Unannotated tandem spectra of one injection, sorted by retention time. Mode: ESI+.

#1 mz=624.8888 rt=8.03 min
393.9714 2.79, 455.9873 2.14, 475.9945 2.08, 477.9897 4.22, 540.0062 10.00, 558.0172 3.28, 622.0290 100.00, 623.0328 16.71

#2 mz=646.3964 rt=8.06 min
644.0183 3.94, 646.3975 100.00

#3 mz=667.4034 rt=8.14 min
128.9532 16.75, 277.1797 7.68, 665.4597 9.46, 667.4021 100.00

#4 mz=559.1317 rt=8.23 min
223.0624 6.83, 225.0605 6.34, 281.0514 4.45, 283.0501 4.14, 301.2153 6.39, 355.0714 3.81, 357.0696 9.52, 358.0678 6.62, 359.0662 3.89, 559.1313 100.00

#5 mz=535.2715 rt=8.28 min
223.0634 2.30, 282.2835 1.93, 355.0695 3.92, 435.2520 4.46, 436.2637 1.91, 447.2296 3.26, 506.2353 2.75, 507.2777 10.24, 508.2702 2.93, 535.2708 100.00

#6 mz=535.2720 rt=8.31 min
223.0644 2.34, 267.0012 4.11, 282.2763 2.34, 435.2642 6.27, 447.2182 5.79, 448.2093 2.94, 506.2383 3.08, 507.2764 9.86, 508.2729 3.12, 535.2715 100.00

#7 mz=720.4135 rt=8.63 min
133.0850 4.41, 158.9629 3.83, 177.1116 5.76, 537.3442 18.69, 538.3472 3.87, 662.4293 4.55, 718.4926 8.04, 720.4133 100.00

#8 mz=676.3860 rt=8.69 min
493.3149 40.84, 494.3252 7.73, 674.4747 5.19, 676.3842 100.00

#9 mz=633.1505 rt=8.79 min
223.0637 7.13, 225.0642 5.51, 266.9958 2.93, 283.0499 3.11, 285.0078 3.02, 355.0709 6.82, 356.0721 6.99, 357.0672 9.49, 358.0687 3.30, 633.1498 100.00

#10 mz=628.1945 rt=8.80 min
223.0638 44.53, 266.9997 23.02, 281.0520 33.42, 285.0098 17.27, 299.0615 16.36, 341.0194 17.07, 355.0702 100.00, 356.0701 27.39, 357.0700 15.73, 371.1009 17.26

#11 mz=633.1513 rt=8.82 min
223.0623 8.75, 225.0594 4.39, 266.9991 4.45, 281.0529 5.45, 283.0515 5.94, 355.0693 6.33, 356.0722 8.35, 357.0699 15.36, 358.0698 6.58, 633.1497 100.00

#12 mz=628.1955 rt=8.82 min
223.0643 56.98, 224.0647 20.63, 266.9996 32.84, 281.0513 34.81, 299.0612 23.55, 341.0192 24.00, 355.0709 100.00, 356.0728 44.85, 357.0693 19.71, 625.3938 28.32

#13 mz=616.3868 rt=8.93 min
331.9535 9.44, 373.9650 11.85, 393.9746 15.81, 413.9826 15.56, 455.9873 19.19, 475.9935 26.12, 477.9901 35.96, 540.0063 63.53, 558.0175 29.59, 616.3903 100.00

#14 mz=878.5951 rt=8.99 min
133.0828 2.02, 878.5966 100.00

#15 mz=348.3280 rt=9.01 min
86.0972 4.32, 95.0847 3.38, 112.0752 10.86, 140.1080 4.10, 184.8884 6.45, 280.2636 5.65, 348.3260 100.00

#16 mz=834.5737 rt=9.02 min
133.0899 0.84, 254.2135 1.15, 818.4705 0.84, 834.5693 100.00

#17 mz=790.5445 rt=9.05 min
89.0603 0.69, 133.0875 1.47, 164.9215 0.79, 177.1043 0.69, 195.1493 0.76, 284.8120 0.97, 790.5439 100.00

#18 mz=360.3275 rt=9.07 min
81.0692 2.55, 95.0844 2.72, 98.0609 8.16, 107.0836 2.44, 122.0965 3.08, 123.1176 2.78, 124.0761 2.61, 152.1085 3.48, 184.8883 6.48, 360.3273 100.00

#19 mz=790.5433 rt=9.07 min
99.0824 1.67, 133.0872 3.35, 790.5446 100.00

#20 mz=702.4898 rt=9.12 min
80.9481 1.11, 184.8882 1.76, 431.2773 1.13, 702.4904 100.00

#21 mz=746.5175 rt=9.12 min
133.0857 6.62, 177.1122 5.78, 184.8855 5.06, 746.5156 100.00

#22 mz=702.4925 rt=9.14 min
80.9488 1.52, 446.7206 1.25, 643.4345 1.41, 663.4517 1.29, 702.4908 100.00

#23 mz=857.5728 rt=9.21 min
164.9261 2.80, 545.3685 2.69, 857.5762 100.00

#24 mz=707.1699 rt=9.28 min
207.0331 2.14, 223.0638 4.33, 267.0012 2.06, 281.0525 2.48, 341.0199 2.56, 343.0117 2.58, 355.0719 4.87, 356.0698 4.95, 357.0686 6.75, 707.1694 100.00

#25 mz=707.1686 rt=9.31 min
223.0645 4.34, 225.0604 2.68, 281.0522 3.32, 341.0230 2.66, 343.0202 4.10, 355.0712 6.58, 356.0746 5.96, 357.0700 3.70, 358.0672 4.04, 707.1691 100.00

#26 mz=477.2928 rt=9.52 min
147.1158 11.11, 177.0107 10.04, 184.8891 8.83, 253.0434 100.00, 254.0452 20.00, 309.1044 75.34, 310.1091 16.17, 365.1647 46.39, 366.1718 9.30, 461.2686 5.02

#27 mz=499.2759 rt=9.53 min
184.8886 14.28, 284.8087 4.75, 497.2728 4.18, 499.2730 100.00

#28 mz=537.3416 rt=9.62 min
184.8908 9.50, 256.2686 5.61, 281.2939 9.75, 282.2791 34.81, 283.2811 6.18, 299.3061 3.11, 311.2963 3.43, 499.2711 5.39, 537.3403 100.00

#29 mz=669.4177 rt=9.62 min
247.1737 5.36, 281.2519 11.59, 284.8178 8.62, 357.2768 16.77, 669.4178 100.00

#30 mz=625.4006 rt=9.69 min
393.9715 3.09, 455.9872 2.97, 475.9949 4.16, 477.9893 5.98, 540.0067 12.29, 541.0064 2.79, 558.0179 3.31, 622.0287 100.00, 623.0319 27.51, 625.3953 6.26

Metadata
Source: Homo sapiens
Acquired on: maXis
Preparation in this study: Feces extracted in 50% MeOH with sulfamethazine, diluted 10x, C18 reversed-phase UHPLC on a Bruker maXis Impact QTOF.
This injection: method: C18 RP-UHPLC, Bruker maXis Impact; clinical group: HIV infection with opioid and methamphetamine addiction; treatment: with buffer; material: feces; extract: 50% methanol
Study: SEED - HNRC MIBI HIV fecal samples 04042019
Tags: CMI, SEED, HIV, fecal, Human
MassIVE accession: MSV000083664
